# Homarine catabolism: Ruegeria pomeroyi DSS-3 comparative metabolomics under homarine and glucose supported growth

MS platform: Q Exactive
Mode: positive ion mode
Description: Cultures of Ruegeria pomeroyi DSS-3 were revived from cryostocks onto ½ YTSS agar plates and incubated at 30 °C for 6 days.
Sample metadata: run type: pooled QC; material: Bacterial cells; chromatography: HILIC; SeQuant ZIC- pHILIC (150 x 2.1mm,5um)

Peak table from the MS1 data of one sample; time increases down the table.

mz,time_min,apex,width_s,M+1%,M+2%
464.135,11.60,5.7e4,21,-,-
82.066,11.62,7.8e4,12,-,-
199.044,11.62,7.6e4,15,-,-
139.123,11.62,6.2e4,94,-,-
147.593,11.63,1.0e5,11,-,-
148.530,11.63,9.6e4,12,-,-
313.143,11.63,6.3e4,103,-,-
112.112,11.63,4.9e4,290,-,-
163.075,11.63,4.2e4,28,-,-
85.051,11.63,3.4e4,21,-,-
96.081,11.63,3.2e4,10,-,-
136.062,11.64,5.7e4,84,-,-
140.082,11.64,4.9e4,6,-,-
111.092,11.64,3.8e4,10,-,-
123.930,11.64,3.6e4,21,-,-
207.998,11.66,1.1e5,29,-,-
175.108,11.66,6.1e4,11,-,-
481.117,11.66,4.9e4,7,-,-
396.395,11.66,4.8e4,7,-,-
150.026,11.66,3.9e4,5,-,-
241.079,11.67,7.5e4,8,-,-
362.062,11.67,3.2e4,6,-,-
250.988,11.71,6.1e4,15,-,-
161.107,11.71,5.4e4,182,-,-
249.108,11.71,5.3e4,7,-,-
270.001,11.71,4.9e4,7,-,-
117.066,11.71,3.5e4,41,-,-
377.034,11.71,3.5e4,5,-,-
198.149,11.71,3.0e4,294,-,-
162.009,11.71,2.9e4,31,-,-
290.269,11.71,2.6e4,111,-,-
248.113,11.71,2.1e4,8,-,-
146.092,11.72,4.0e4,4,-,-
233.038,11.72,3.2e4,8,-,-
222.112,11.72,2.3e4,21,-,-
61.062,11.72,1.5e4,25,-,-
502.217,11.74,8.2e4,11,-,-
249.016,11.74,3.2e4,8,-,-
82.053,11.74,3.2e4,90,-,-
212.074,11.74,2.9e4,9,-,-
212.143,11.74,2.6e4,25,-,-
211.169,11.74,2.6e4,10,-,-
155.118,11.74,2.1e4,6,-,-
158.154,11.76,2.7e4,52,-,-
395.118,11.76,2.6e4,15,-,-
150.091,11.76,1.7e4,38,-,-
546.181,11.77,7.8e4,10,-,-
122.027,11.77,2.6e4,17,-,-
169.058,11.77,2.4e4,22,-,-
229.980,11.77,1.8e4,8,-,-
140.057,11.77,1.5e4,11,-,-
387.971,11.77,1.5e4,11,-,-
185.129,11.77,1.5e4,6,-,-
493.063,11.77,1.4e4,4,-,-
175.123,11.79,2.9e4,127,-,-
72.045,11.79,2.0e4,16,-,-
226.159,11.79,1.9e4,54,-,-
89.035,11.79,1.9e4,18,-,-
568.162,11.79,1.8e4,9,-,-
179.162,11.79,1.6e4,30,-,-
97.085,11.79,1.5e4,5,-,-
60.067,11.80,2.7e4,9,-,-
455.123,11.80,2.1e4,16,-,-
208.170,11.80,1.9e4,28,-,-
253.999,11.80,1.8e4,6,-,-
329.280,11.80,1.4e4,56,-,-
144.066,11.82,4.4e4,14,-,-
374.194,11.82,2.4e4,12,-,-
344.014,11.82,1.9e4,11,-,-
89.042,11.84,3.7e4,12,-,-
363.036,11.84,3.5e4,11,-,-
193.095,11.84,2.4e4,54,-,-
115.050,11.84,1.8e4,5,-,-
100.087,11.84,1.6e4,23,-,-
524.186,11.84,1.5e4,9,-,-
302.019,11.84,1.5e4,8,-,-
162.076,11.85,1.1e5,12,-,-
367.991,11.85,5.7e4,12,-,-
399.128,11.85,4.6e4,15,-,-
375.139,11.85,4.0e4,15,-,-
145.986,11.85,3.6e4,43,-,-
731.302,11.85,3.1e4,10,-,-
169.080,11.85,2.1e4,14,-,-
722.148,11.85,1.5e4,7,-,-
128.082,11.85,1.5e4,78,-,-
133.076,11.85,1.4e4,20,-,-
434.137,11.85,1.4e4,10,-,-
337.153,11.87,6.8e4,13,-,-
102.046,11.87,4.7e4,10,-,-
392.116,11.87,3.8e4,15,-,-
355.164,11.87,3.4e4,10,-,-
744.129,11.87,2.1e4,9,-,-
332.162,11.87,1.7e4,76,-,-
270.118,11.87,1.4e4,5,-,-
371.187,11.88,1.1e5,14,-,-
588.234,11.88,5.3e4,17,-,-
133.059,11.88,5.0e4,11,-,-
389.973,11.88,2.7e4,12,-,-
186.107,11.88,2.1e4,13,-,-
301.132,11.88,1.7e4,14,-,-
261.121,11.90,7.7e4,58,19,-
128.071,11.90,1.7e4,37,-,-
195.122,11.90,1.7e4,76,-,-
111.039,11.90,1.6e4,20,-,-
179.035,11.90,1.4e4,24,-,-
316.188,11.92,6.3e4,128,-,-
87.045,11.92,3.9e4,12,-,-
192.175,11.92,1.4e4,49,-,-
156.991,11.92,1.4e4,65,-,-
112.062,11.93,4.4e4,20,-,-
488.202,11.93,2.9e4,10,-,-
226.011,11.93,2.6e4,12,-,-
120.056,11.93,1.9e4,15,-,-
165.071,11.93,1.7e4,6,-,-
188.055,11.95,1.1e5,12,13,-
160.060,11.95,7.2e4,11,-,-
142.050,11.95,3.7e4,10,-,-
232.019,11.95,3.1e4,7,-,-
532.165,11.95,2.8e4,11,-,-
96.056,11.95,2.4e4,24,-,-
88.040,11.97,7.2e4,15,-,-
140.037,11.97,3.7e4,54,-,-
114.055,11.97,3.7e4,14,-,-
366.109,11.97,1.9e4,19,-,-
116.035,11.97,1.9e4,22,-,-
280.103,11.97,1.8e4,15,-,-
212.022,11.98,3.4e4,14,-,-
82.014,11.98,1.4e4,13,-,-
130.159,12.00,7.5e4,111,-,-
250.178,12.00,3.1e4,128,-,-
193.983,12.00,2.2e4,16,-,-
254.045,12.00,1.9e4,16,-,-
469.938,12.00,1.5e4,107,-,-
199.991,12.01,3.7e4,16,-,-
391.961,12.01,1.8e4,76,-,-
103.051,12.01,1.5e4,28,-,-
172.097,12.01,1.4e4,54,-,-
106.053,12.03,2.5e4,20,-,-
416.847,12.03,2.2e4,25,-,-
227.034,12.03,1.5e4,9,-,-
164.007,12.03,1.4e4,73,-,-
74.024,12.05,2.5e4,15,-,-
352.909,12.05,2.4e4,27,-,-
317.192,12.05,1.4e4,63,-,-
218.212,12.06,1.5e4,28,-,-
365.105,12.08,9.4e4,80,-,-
80.948,12.08,1.6e4,105,-,-
198.037,12.08,1.4e4,11,-,-
159.076,12.10,9.8e4,14,-,-
335.064,12.10,3.3e4,14,-,-
137.115,12.10,2.1e4,149,-,-
97.084,12.10,1.6e4,47,-,-
151.097,12.11,1.7e4,7,-,-
105.043,12.13,1.1e5,118,-,-
198.085,12.13,7.7e4,13,-,-
474.894,12.13,2.6e4,48,-,-
315.920,12.13,1.5e4,26,-,-
195.003,12.13,1.4e4,10,-,-
205.082,12.15,1.0e5,11,-,-
98.985,12.15,2.7e4,21,-,-
552.871,12.15,1.5e4,48,-,-
272.980,12.15,1.5e4,11,-,-
216.985,12.15,1.4e4,13,-,-
320.083,12.16,4.4e4,11,-,-
306.129,12.16,3.3e4,12,-,-
478.865,12.16,2.6e4,42,-,-
173.021,12.16,2.3e4,10,-,-
125.108,12.16,1.8e4,105,-,-
140.011,12.16,1.6e4,16,-,-
274.932,12.16,1.6e4,26,-,-
328.112,12.16,1.4e4,11,-,-
396.916,12.18,2.8e4,59,-,-
294.972,12.18,2.5e4,115,-,-
245.079,12.18,2.0e4,14,-,-
227.064,12.18,1.9e4,13,-,-
400.887,12.20,5.2e4,112,-,-
139.050,12.21,1.7e4,28,-,-
342.065,12.21,1.4e4,10,-,-
243.059,12.23,3.2e4,9,-,-
227.081,12.23,2.4e4,12,-,-
216.095,12.25,1.4e4,21,-,-
189.005,12.26,7.0e4,11,-,-
162.998,12.26,4.8e4,10,-,-
226.047,12.26,2.0e4,10,-,-
311.056,12.26,1.4e4,7,-,-
182.997,12.28,2.2e4,13,-,-
204.979,12.28,1.9e4,8,-,-
265.041,12.28,1.5e4,9,-,-
228.997,12.28,1.5e4,9,-,-
134.081,12.30,1.1e5,12,-,-
184.980,12.30,1.6e4,12,-,-
216.995,12.34,1.1e5,12,-,-
238.976,12.34,2.0e4,9,-,-
258.021,12.34,1.4e4,10,-,-
127.025,12.36,4.5e4,11,-,-
195.013,12.36,4.3e4,10,-,-
242.223,12.36,2.1e4,71,-,-
170.012,12.36,1.7e4,9,-,-
232.968,12.38,2.2e4,10,-,-
106.053,12.38,2.1e4,28,-,-
